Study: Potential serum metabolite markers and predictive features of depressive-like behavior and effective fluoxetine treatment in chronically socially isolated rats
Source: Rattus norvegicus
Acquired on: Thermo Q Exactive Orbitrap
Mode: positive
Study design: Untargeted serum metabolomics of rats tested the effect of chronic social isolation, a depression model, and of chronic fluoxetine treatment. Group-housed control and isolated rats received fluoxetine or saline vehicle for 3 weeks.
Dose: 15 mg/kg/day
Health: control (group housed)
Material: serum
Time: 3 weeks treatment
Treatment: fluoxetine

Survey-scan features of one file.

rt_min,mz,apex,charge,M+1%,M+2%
4.99,144.1380,1.2e6,1,8,-
4.99,225.1228,6.7e5,1,12,-
4.99,243.1333,2.3e5,1,12,-
4.99,585.2692,9.5e4,1,33,-
4.99,180.1016,8.0e4,-,-,-
4.99,137.0585,6.0e4,-,-,-
4.99,274.0220,2.8e4,-,-,-
4.99,296.0040,2.8e4,-,-,-
4.99,111.0075,2.8e4,-,-,-
4.99,423.2741,2.6e4,-,-,-
4.99,196.0964,2.5e4,-,-,-
4.99,531.3080,2.4e4,-,-,-
5.04,219.1738,8.5e5,1,16,-
5.04,194.0656,4.8e5,1,6,-
5.04,177.0390,4.5e5,1,6,-
5.04,291.0483,1.3e5,-,-,-
5.04,199.0210,1.1e5,-,-,-
5.04,340.2505,1.0e5,-,-,-
5.04,129.0180,9.9e4,-,-,-
5.04,265.1097,8.8e4,-,-,-
5.04,61.0412,7.8e4,-,-,-
5.04,141.0180,5.4e4,-,-,-
5.04,347.0661,3.8e4,-,-,-
5.04,95.0126,3.7e4,-,-,-
5.04,136.1118,3.1e4,-,-,-
5.04,572.3408,2.8e4,-,-,-
5.04,113.0232,2.8e4,-,-,-
5.04,278.2106,2.5e4,-,-,-
5.04,167.0925,2.2e4,-,-,-
5.10,484.2042,6.4e5,1,23,-
5.10,204.1379,5.5e5,-,-,-
5.10,134.0962,5.3e5,-,-,-
5.10,325.0844,1.8e5,-,-,-
5.10,173.0958,1.1e5,-,-,-
5.10,156.1380,1.0e5,-,-,-
5.10,569.1392,9.0e4,-,-,-
5.10,238.1091,7.4e4,-,-,-
5.10,250.0374,7.0e4,-,-,-
5.10,450.3776,5.0e4,-,-,-
5.10,240.1951,3.8e4,-,-,-
5.10,249.1336,3.7e4,-,-,-
5.10,189.0795,3.5e4,-,-,-
5.10,458.2006,2.4e4,-,-,-
5.10,260.1488,2.1e4,-,-,-
5.10,68.0495,2.1e4,-,-,-
5.15,542.2462,2.8e5,1,30,-
5.15,214.1796,1.1e5,-,-,-
5.15,537.1334,4.7e4,-,-,-
5.15,149.1071,2.6e4,-,-,-
5.15,412.1623,2.0e4,-,-,-
5.21,269.0737,6.1e4,-,-,-
5.21,231.0973,2.3e4,-,-,-
5.26,247.1282,1.2e6,1,11,-
5.26,269.1100,6.5e5,1,11,-
5.26,171.0761,5.0e5,1,7,-
5.26,172.0601,3.6e5,-,-,-
5.26,129.0656,2.8e5,-,-,-
5.26,187.1074,2.2e5,1,8,-
5.26,267.0968,1.1e5,-,-,-
5.26,350.2890,1.1e5,-,-,-
5.26,120.0442,9.2e4,-,-,-
5.26,169.0968,7.3e4,-,-,-
5.26,227.0425,7.0e4,-,-,-
5.26,170.0808,6.6e4,-,-,-
5.26,190.1071,6.6e4,-,-,-
5.26,115.0500,5.7e4,-,-,-
5.26,141.1020,5.5e4,-,-,-
5.26,143.0812,5.3e4,-,-,-
5.26,147.0761,5.2e4,-,-,-
5.26,152.0495,5.0e4,-,-,-
5.26,285.0839,4.3e4,-,-,-
5.26,233.0503,4.2e4,-,-,-
5.26,186.1486,3.1e4,-,-,-
5.26,263.1092,3.0e4,-,-,-
5.26,252.1070,2.2e4,-,-,-
5.26,220.0998,2.2e4,-,-,-
5.26,308.1695,2.2e4,-,-,-
5.26,206.0655,2.0e4,-,-,-
5.32,377.1445,1.3e6,1,15,2
5.32,116.0704,9.1e5,-,-,-
5.32,253.1176,3.5e5,1,14,-
5.32,137.1071,3.1e5,1,8,-
5.32,124.1118,2.3e5,-,-,-
5.32,271.1281,1.4e5,1,13,-
5.32,228.1953,1.1e5,-,-,-
5.32,399.1263,1.1e5,-,-,-
5.32,138.0911,1.0e5,-,-,-
5.32,560.4296,9.7e4,1,31,-
5.32,148.1118,8.0e4,-,-,-
5.32,206.0842,4.4e4,-,-,-
5.32,188.1278,4.3e4,-,-,-
5.32,288.2523,4.2e4,-,-,-
5.32,395.1440,4.2e4,-,-,-
5.32,130.0608,3.5e4,-,-,-
5.32,242.0751,3.3e4,-,-,-
5.32,188.0915,3.0e4,-,-,-
5.32,182.0809,2.8e4,-,-,-
5.32,154.0859,2.2e4,-,-,-
5.37,183.0682,6.1e5,1,7,-
5.37,84.0572,4.4e5,-,-,-
